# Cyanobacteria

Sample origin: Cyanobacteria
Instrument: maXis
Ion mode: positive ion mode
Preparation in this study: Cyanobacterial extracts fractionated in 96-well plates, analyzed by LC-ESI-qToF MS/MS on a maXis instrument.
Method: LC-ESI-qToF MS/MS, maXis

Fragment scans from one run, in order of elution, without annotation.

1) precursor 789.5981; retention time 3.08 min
mz|height
95.086|11
121.102|10
135.119|18
159.115|10
161.132|16
233.185|14
237.162|12
301.220|15
419.238|17
433.302|10
523.786|12
609.494|11
628.510|12
645.530|11
735.534|14
771.607|29
787.362|16
789.608|100

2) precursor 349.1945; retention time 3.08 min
mz|height
135.981|7
139.113|6
149.101|5
158.943|6
171.083|7
175.081|7
179.824|6
192.115|6
195.001|7
195.140|6
211.040|6
243.177|6
275.231|6
278.061|6
286.194|5
347.183|61
347.266|8
349.197|100

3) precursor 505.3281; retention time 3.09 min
mz|height
100.115|5
123.080|6
125.062|6
178.096|6
249.081|5
265.148|6
273.069|6
277.123|6
285.121|7
325.137|6
383.190|6
431.257|5
448.652|5
487.339|7
502.236|11
503.218|6
503.287|6
505.333|100

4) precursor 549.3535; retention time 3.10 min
mz|height
115.962|7
122.071|7
127.073|7
143.097|8
182.081|7
206.042|7
266.219|8
304.228|7
333.040|8
394.200|8
424.243|7
462.737|7
470.311|7
510.527|10
511.818|7
519.479|7
533.352|8
549.358|100

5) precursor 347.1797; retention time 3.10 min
mz|height
109.100|4
137.099|5
173.082|4
173.133|4
198.117|4
203.087|4
209.124|7
221.115|5
231.141|4
259.026|4
269.159|4
291.192|5
296.042|4
327.162|5
330.203|5
331.214|4
345.168|25
347.183|100

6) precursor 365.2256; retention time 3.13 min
mz|height
159.084|1
205.087|2
206.076|1
207.100|4
208.891|1
221.116|2
222.122|5
225.110|1
243.108|1
263.130|1
285.121|1
294.134|1
319.153|3
345.075|1
363.169|4
363.211|5
363.293|1
365.231|100

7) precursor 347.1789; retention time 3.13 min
mz|height
150.102|6
169.105|6
189.164|7
197.096|7
211.107|8
211.147|9
213.101|6
213.136|6
221.118|12
225.093|7
245.057|6
253.799|6
328.187|9
329.133|6
329.175|6
345.169|22
345.297|7
347.183|100

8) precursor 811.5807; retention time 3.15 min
mz|height
133.104|1
333.200|1
351.209|1
366.235|2
367.226|1
393.209|1
406.285|1
414.785|1
431.051|1
453.174|1
478.282|1
564.876|1
567.922|1
600.106|1
779.288|2
791.543|1
809.574|20
811.586|100

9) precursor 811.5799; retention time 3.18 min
mz|height
809.572|100
811.584|71

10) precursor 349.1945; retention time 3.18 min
mz|height
144.089|6
149.093|6
159.119|8
171.114|6
185.102|6
193.024|6
197.063|6
206.113|6
211.133|6
221.107|7
223.073|5
271.174|6
293.006|6
303.090|7
316.202|7
329.165|5
347.181|50
349.197|100

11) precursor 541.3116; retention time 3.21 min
mz|height
175.132|2
326.200|2
381.192|2
383.236|2
433.290|2
447.308|4
477.319|3
478.322|2
489.486|3
498.490|8
507.492|3
510.013|4
519.489|2
521.517|2
528.493|2
539.247|2
539.284|3
541.317|100

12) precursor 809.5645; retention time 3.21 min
mz|height
171.119|6
231.220|5
349.169|8
365.232|8
371.188|5
389.268|7
400.198|5
416.985|5
459.249|6
464.240|6
541.300|5
543.284|5
556.149|5
782.853|6
805.289|5
806.607|9
807.546|14
809.571|100

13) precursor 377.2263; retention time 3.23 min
mz|height
115.073|17
132.077|14
135.068|17
145.096|16
147.125|15
147.146|16
159.117|17
184.123|15
223.025|16
237.033|14
237.165|17
264.125|17
290.185|16
337.267|16
341.693|19
353.182|16
375.140|15
377.228|100

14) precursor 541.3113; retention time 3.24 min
mz|height
325.202|1
383.239|2
433.296|2
447.309|4
448.311|1
464.301|1
477.315|6
478.321|2
480.484|2
489.490|2
498.490|2
498.993|1
500.992|1
507.503|1
511.008|1
538.279|1
539.285|1
541.316|100

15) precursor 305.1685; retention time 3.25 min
mz|height
91.049|7
133.101|7
140.011|7
149.096|11
151.149|7
157.097|7
159.114|7
187.118|8
245.186|7
248.177|7
261.186|8
263.094|7
271.132|10
271.171|7
284.107|8
289.186|7
303.230|9
305.168|100

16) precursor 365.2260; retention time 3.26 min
mz|height
183.067|2
190.107|2
194.134|2
201.079|3
203.107|3
207.120|2
211.131|3
217.106|2
227.163|6
241.114|2
257.900|2
327.192|3
345.199|3
354.148|2
359.256|2
363.179|3
363.214|6
365.230|100

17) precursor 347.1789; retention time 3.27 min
mz|height
159.117|5
169.100|5
183.076|5
190.085|5
201.081|5
241.139|5
243.006|5
255.830|5
261.080|8
279.102|7
283.082|5
307.147|5
308.670|5
309.156|5
327.053|6
327.155|5
345.169|7
347.183|100

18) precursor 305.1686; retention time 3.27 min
mz|height
107.049|8
131.068|8
131.089|8
137.057|9
147.117|8
149.094|8
182.108|8
183.117|7
207.095|8
233.112|7
234.159|8
239.179|8
243.177|9
261.177|8
275.194|18
303.144|11
303.228|18
305.171|100

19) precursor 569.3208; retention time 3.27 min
mz|height
101.103|7
163.115|8
175.036|11
273.098|6
279.114|7
313.176|7
355.145|7
359.713|7
363.741|7
481.225|7
483.206|10
501.256|6
528.490|7
529.726|7
530.001|6
539.491|7
557.479|7
569.327|100

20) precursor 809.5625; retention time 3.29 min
mz|height
108.086|10
128.953|8
331.861|8
363.225|10
367.245|14
377.220|11
379.245|10
380.227|8
454.201|8
468.698|9
470.756|9
483.292|8
495.276|9
540.269|9
692.297|10
804.807|10
807.557|77
809.572|100

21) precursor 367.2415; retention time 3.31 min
mz|height
107.091|2
123.042|2
149.067|3
181.105|3
183.070|3
209.050|2
212.172|3
221.130|2
245.074|3
261.181|3
269.130|4
289.138|3
309.146|3
325.044|3
345.192|3
365.183|6
365.227|9
367.246|100

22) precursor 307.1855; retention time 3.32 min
mz|height
122.031|10
135.130|9
145.061|8
145.099|15
149.096|13
151.091|8
155.105|8
175.113|9
183.163|9
231.133|9
232.784|8
261.072|11
271.164|8
278.134|8
289.183|9
305.171|53
305.214|9
307.187|100

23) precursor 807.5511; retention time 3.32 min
mz|height
165.130|8
175.158|7
191.950|7
231.168|8
259.161|8
315.120|8
322.776|8
343.130|8
377.236|9
405.767|8
415.280|7
476.065|8
571.280|7
643.401|9
760.550|8
799.857|8
804.426|9
807.562|100

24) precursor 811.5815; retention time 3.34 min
mz|height
305.218|1
323.134|1
328.227|1
356.260|1
368.229|1
378.269|1
396.778|1
405.779|1
440.231|1
446.210|1
475.227|1
767.674|1
807.561|4
808.470|1
808.554|5
809.343|1
809.574|11
811.589|100

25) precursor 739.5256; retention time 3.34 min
mz|height
105.063|2
163.151|2
233.152|2
295.149|2
317.135|2
325.069|2
351.214|2
379.241|3
380.247|3
395.213|3
414.174|3
418.088|2
592.345|2
630.696|2
722.533|2
737.401|2
737.518|5
739.531|100

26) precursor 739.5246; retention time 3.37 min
mz|height
279.141|1
316.694|2
322.254|2
349.203|2
378.777|2
379.247|9
380.245|4
381.238|3
395.217|2
396.197|2
410.206|2
427.253|2
463.208|2
487.352|2
669.510|2
737.382|2
737.518|4
739.531|100

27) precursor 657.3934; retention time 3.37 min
mz|height
119.085|8
169.048|7
251.130|8
279.137|9
300.252|8
347.179|11
374.170|8
396.278|8
411.263|9
464.150|9
466.198|7
469.004|9
561.740|8
563.392|10
564.390|14
593.401|33
594.411|11
657.400|100

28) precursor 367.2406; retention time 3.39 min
mz|height
129.053|8
159.076|8
179.107|8
192.988|9
204.050|7
211.170|7
216.122|7
219.096|8
275.204|15
296.258|9
303.187|8
310.270|9
333.202|36
334.213|8
350.275|7
365.154|8
365.221|20
367.244|100

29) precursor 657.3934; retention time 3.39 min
mz|height
280.113|7
282.195|8
333.202|18
359.234|7
377.221|8
381.256|8
412.297|8
439.305|9
500.319|10
549.370|15
556.774|8
563.394|16
563.449|13
564.394|18
593.398|50
594.398|31
595.409|9
657.399|100

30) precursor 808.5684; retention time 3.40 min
mz|height
161.146|12
203.175|12
287.125|13
291.108|13
346.656|14
396.776|34
405.775|27
414.281|28
416.271|13
610.237|12
657.323|13
659.095|12
739.524|35
740.057|12
788.265|12
804.621|12
805.541|35
808.563|100

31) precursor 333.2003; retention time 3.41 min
mz|height
108.055|2
113.058|2
122.035|2
130.847|2
170.085|2
173.112|2
173.148|2
200.154|2
227.993|2
257.172|2
276.216|2
302.131|2
305.169|2
315.188|2
322.129|2
331.187|11
331.285|2
333.204|100

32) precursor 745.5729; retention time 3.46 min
mz|height
107.082|7
133.112|6
145.101|7
145.121|6
161.136|10
163.108|7
171.113|6
317.250|8
619.511|8
673.529|6
691.499|6
691.545|9
709.551|9
710.567|9
726.351|7
727.575|17
728.581|16
745.582|100

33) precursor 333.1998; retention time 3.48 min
mz|height
117.835|4
143.090|4
165.163|4
169.058|5
172.118|5
173.101|4
204.087|5
206.119|5
211.049|4
232.942|4
290.195|4
296.100|4
305.124|5
315.190|6
320.984|4
324.205|4
331.188|83
333.203|100

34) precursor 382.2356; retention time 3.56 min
mz|height
148.070|2
258.200|1
260.204|3
277.209|2
304.221|1
307.207|1
318.240|7
319.244|3
320.916|1
322.267|1
332.238|1
358.223|1
363.252|1
366.189|2
367.215|2
379.246|13
380.247|10
382.238|100

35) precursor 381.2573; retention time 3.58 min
mz|height
147.081|4
160.082|4
181.124|4
182.111|4
199.105|4
199.141|5
211.109|5
222.102|4
224.058|5
265.751|4
295.156|4
335.249|4
344.126|4
351.252|4
360.737|5
365.219|5
379.245|49
381.262|100

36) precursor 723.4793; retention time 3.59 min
mz|height
159.111|15
220.146|14
236.954|15
251.165|13
282.111|16
299.187|19
307.154|13
347.117|13
348.095|13
410.238|13
463.186|16
482.203|14
538.253|13
546.267|16
629.168|15
635.474|14
721.503|16
723.480|100

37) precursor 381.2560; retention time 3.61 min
mz|height
200.111|3
201.084|2
244.087|2
246.197|3
249.109|3
251.099|2
301.087|2
316.145|2
323.306|2
340.199|3
340.682|2
344.299|2
360.227|2
364.176|2
378.244|3
379.205|4
379.246|18
381.262|100

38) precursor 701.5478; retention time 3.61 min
mz|height
117.089|10
137.137|9
147.120|8
177.161|8
187.151|8
256.221|8
257.223|8
291.192|10
381.268|9
428.315|10
575.484|20
593.491|9
630.504|9
665.530|19
666.533|8
683.541|17
684.547|15
701.555|100

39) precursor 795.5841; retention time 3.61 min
mz|height
200.027|6
205.089|7
261.186|6
301.063|5
301.115|5
361.278|5
410.310|5
448.214|5
483.135|5
498.092|6
504.152|6
552.728|6
588.331|5
631.191|5
701.302|6
723.556|7
793.573|12
795.595|100

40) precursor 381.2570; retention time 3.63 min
mz|height
65.985|4
104.965|4
147.084|3
151.081|3
165.130|3
177.126|4
225.075|3
233.112|3
251.127|3
259.930|3
333.180|4
334.200|4
335.179|5
353.179|4
373.216|3
379.242|11
379.297|4
381.260|100

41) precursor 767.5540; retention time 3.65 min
mz|height
135.084|6
199.144|6
229.148|6
406.778|6
451.236|6
464.198|10
471.188|6
475.097|6
498.306|8
587.733|7
693.486|7
695.532|6
733.545|5
751.579|13
764.384|5
765.377|9
765.548|35
767.559|100

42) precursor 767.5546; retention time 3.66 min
mz|height
133.100|6
139.071|5
231.135|5
267.243|7
290.100|6
292.199|5
355.182|5
455.213|6
463.041|5
464.209|8
528.143|6
587.145|5
681.373|7
731.557|7
749.555|10
750.549|8
765.549|22
767.562|100

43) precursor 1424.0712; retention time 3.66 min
mz|height
723.536|100
724.538|55
725.545|14
726.549|4

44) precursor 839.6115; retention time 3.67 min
mz|height
137.046|8
274.136|8
293.105|10
301.146|9
371.338|8
387.268|8
466.223|9
468.287|8
512.787|8
528.289|8
533.241|9
560.316|8
646.333|9
776.596|10
836.024|9
836.590|8
837.591|20
839.620|100

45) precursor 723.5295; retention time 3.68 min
mz|height
159.081|2
213.092|1
239.094|2
268.125|2
346.237|2
386.243|2
407.236|2
407.325|2
410.198|2
411.198|1
413.186|1
463.696|2
465.159|2
552.289|1
703.856|2
720.505|1
721.351|2
723.536|100

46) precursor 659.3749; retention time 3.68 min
mz|height
179.107|10
235.099|11
237.079|20
251.093|40
252.098|13
253.110|10
267.090|19
286.110|15
291.139|10
331.160|31
332.148|12
333.201|16
349.170|32
349.746|10
353.220|11
367.183|14
511.228|10
659.383|100

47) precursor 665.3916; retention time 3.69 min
mz|height
165.125|4
227.098|5
253.115|5
257.108|10
285.246|5
297.101|5
302.675|6
333.208|8
353.166|6
355.184|100
356.189|16
357.203|7
369.158|5
464.253|5
489.204|6
554.274|5
662.402|6
663.318|5

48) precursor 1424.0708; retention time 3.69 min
mz|height
333.207|4
681.352|5
719.508|5
723.538|100
723.791|4
724.538|41
725.539|17
751.521|4
768.585|5
835.373|5
1115.589|5
1329.654|5

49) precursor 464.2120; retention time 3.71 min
mz|height
149.021|7
165.048|6
173.133|6
173.188|6
180.107|6
182.119|6
215.121|6
219.977|7
235.208|6
303.248|8
321.174|6
339.180|6
409.287|6
436.784|6
447.224|7
449.213|7
462.232|20
464.217|100

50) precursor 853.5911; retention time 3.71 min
mz|height
303.156|10
319.933|8
355.193|9
410.181|8
426.197|9
499.822|10
502.303|8
526.250|9
543.261|9
571.566|8
763.352|9
793.580|12
794.589|13
807.986|33
809.000|21
851.037|18
852.019|8
853.591|100

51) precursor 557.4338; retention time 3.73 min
mz|height
109.099|12
131.086|11
135.114|14
161.130|15
211.153|11
236.204|11
333.209|15
343.067|12
467.386|37
468.385|13
485.394|43
503.407|50
504.414|13
521.420|23
522.419|20
539.430|37
540.432|13
557.439|100

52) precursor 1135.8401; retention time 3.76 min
mz|height
233.106|6
257.108|6
308.188|6
355.187|16
437.217|6
441.272|8
468.897|6
514.262|9
557.061|6
579.423|100
580.426|21
580.695|7
581.424|17
648.703|6
656.181|9
687.378|6
768.556|11
1133.369|7

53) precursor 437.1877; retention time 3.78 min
mz|height
140.073|12
172.109|18
195.138|19
293.174|10
298.200|10
349.170|45
350.178|11
355.188|18
356.191|12
360.140|10
367.174|24
390.209|15
423.280|17
431.290|12
433.302|10
434.313|21
435.286|13
437.194|100

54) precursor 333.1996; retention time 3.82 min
mz|height
119.086|5
139.115|3
151.111|3
161.053|3
197.129|3
241.145|3
271.106|3
271.214|4
275.198|3
276.219|3
294.210|3
299.198|4
313.109|3
313.168|4
315.186|4
331.188|12
331.218|4
333.204|100

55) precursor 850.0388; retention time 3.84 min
mz|height
283.715|4
437.192|100
438.197|19
439.205|8
793.588|5
808.000|10
809.004|7
850.040|9

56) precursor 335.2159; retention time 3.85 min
mz|height
101.963|6
107.054|5
151.110|5
159.111|5
166.147|7
175.139|5
191.173|5
217.122|7
233.155|7
247.131|6
273.181|5
291.201|9
296.172|7
299.205|5
313.176|5
317.222|10
333.203|85
335.220|100

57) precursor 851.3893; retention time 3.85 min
mz|height
437.193|100
438.196|38
439.201|6
756.211|4
807.992|8

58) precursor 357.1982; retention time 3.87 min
mz|height
103.035|5
177.067|5
179.182|4
211.133|4
211.920|4
227.071|4
257.111|5
257.932|4
267.135|5
276.831|4
279.193|4
280.929|4
291.198|4
297.143|6
299.112|4
355.125|4
355.184|15
357.203|100

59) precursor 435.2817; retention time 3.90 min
mz|height
106.076|11
166.098|10
175.104|11
189.106|10
191.093|10
207.003|10
233.130|12
295.211|11
340.227|11
351.747|11
387.116|10
396.267|14
405.273|15
405.789|16
406.277|10
426.287|25
426.784|16
435.287|100

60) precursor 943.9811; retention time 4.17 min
mz|height
133.985|7
216.057|6
263.123|8
301.181|8
353.089|6
395.664|7
484.295|7
541.852|10
570.253|7
733.057|7
744.097|9
767.526|7
825.234|7
857.819|6
867.957|7
894.145|9
895.526|7
943.991|100

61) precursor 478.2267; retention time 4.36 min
mz|height
63.020|9
149.028|9
156.907|8
163.148|8
164.065|9
197.119|9
267.142|8
315.189|10
365.173|8
399.131|10
400.186|9
407.903|8
414.271|8
416.835|8
430.935|9
437.280|8
476.208|12
478.231|100

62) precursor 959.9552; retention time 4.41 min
mz|height
313.173|9
340.021|9
352.233|11
463.036|14
516.367|9
574.315|9
642.159|10
697.102|10
775.337|9
784.391|10
790.283|9
826.801|12
831.690|8
849.961|8
887.658|9
895.389|9
927.456|10
959.963|100

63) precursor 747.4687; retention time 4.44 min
mz|height
158.963|9
176.075|8
230.098|8
338.885|9
357.245|8
553.777|11
562.329|8
584.303|9
614.398|8
623.301|10
658.339|9
658.697|8
672.530|9
676.577|9
687.973|8
729.843|10
745.404|11
747.478|100

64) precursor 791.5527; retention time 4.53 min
mz|height
136.046|45
225.185|49
269.169|41
313.271|43
414.806|40
439.269|92
455.147|49
487.271|51
519.174|46
521.658|51
565.543|43
569.156|46
689.231|40
699.537|40
773.349|62
773.559|61
788.515|42
789.541|100

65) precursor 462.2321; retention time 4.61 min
mz|height
104.882|2
149.018|2
161.126|3
235.211|2
237.036|2
254.075|2
291.080|3
314.834|2
328.902|2
347.687|3
349.173|2
363.889|2
373.177|2
375.094|2
382.037|2
397.122|2
418.246|2
462.238|100

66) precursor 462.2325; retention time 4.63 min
mz|height
121.103|1
140.922|1
179.003|1
189.090|1
219.088|1
255.117|1
295.905|1
313.151|1
344.262|2
379.269|1
387.241|1
427.669|1
442.259|1
444.799|1
453.815|1
459.766|1
460.281|1
462.238|100

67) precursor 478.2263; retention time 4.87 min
mz|height
136.922|3
204.175|4
207.089|4
344.022|3
364.029|4
369.143|3
385.844|3
393.833|3
401.190|3
421.991|3
440.248|4
450.230|3
456.698|4
458.209|3
459.279|6
475.214|3
476.234|4
478.233|100

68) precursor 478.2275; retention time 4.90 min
mz|height
191.065|2
215.093|2
233.085|2
248.121|2
309.201|2
321.176|2
351.120|2
388.155|2
392.155|2
411.164|3
421.239|2
428.178|2
429.127|2
430.984|2
432.229|2
437.138|2
446.185|2
478.233|100

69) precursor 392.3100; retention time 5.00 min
mz|height
105.068|21
105.088|8
109.100|6
122.096|10
151.149|7
161.844|6
163.070|7
175.144|6
286.268|6
315.933|7
356.188|6
356.295|100
357.297|56
358.304|9
374.303|49
375.306|10
381.248|7
387.147|6

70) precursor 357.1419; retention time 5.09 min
mz|height
120.989|12
137.062|9
141.111|8
208.983|10
257.184|7
279.186|12
288.914|14
290.062|8
312.134|7
319.680|8
322.322|9
334.676|12
340.326|8
351.124|8
354.246|58
355.246|19
355.290|8
357.147|100

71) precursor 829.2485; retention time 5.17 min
mz|height
293.206|13
448.214|14
463.145|19
464.144|14
519.129|16
547.156|19
652.184|16
683.219|18
709.215|51
737.212|100
737.293|14
738.212|43
739.209|48
740.206|23
741.208|21
825.963|43
826.969|18
829.258|69

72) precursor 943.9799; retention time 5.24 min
mz|height
181.118|8
251.209|9
377.832|8
527.753|8
605.422|8
634.786|8
681.415|11
693.281|8
703.374|9
750.478|8
782.474|8
785.120|10
817.247|9
845.440|8
891.586|9
913.747|8
922.975|8
943.992|100

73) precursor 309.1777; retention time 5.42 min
mz|height
111.117|8
123.120|11
129.068|9
149.038|8
155.087|23
235.134|10
236.206|8
250.153|10
276.923|9
279.161|11
289.144|8
290.198|61
290.701|26
290.809|9
291.160|22
299.205|100
299.708|22
309.175|48

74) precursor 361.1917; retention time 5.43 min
mz|height
162.004|6
189.057|6
202.036|6
207.220|6
226.951|6
245.148|7
247.100|5
279.200|7
281.109|5
290.710|7
292.712|7
293.209|100
294.211|12
294.264|6
295.222|7
299.221|7
328.266|7
359.214|6
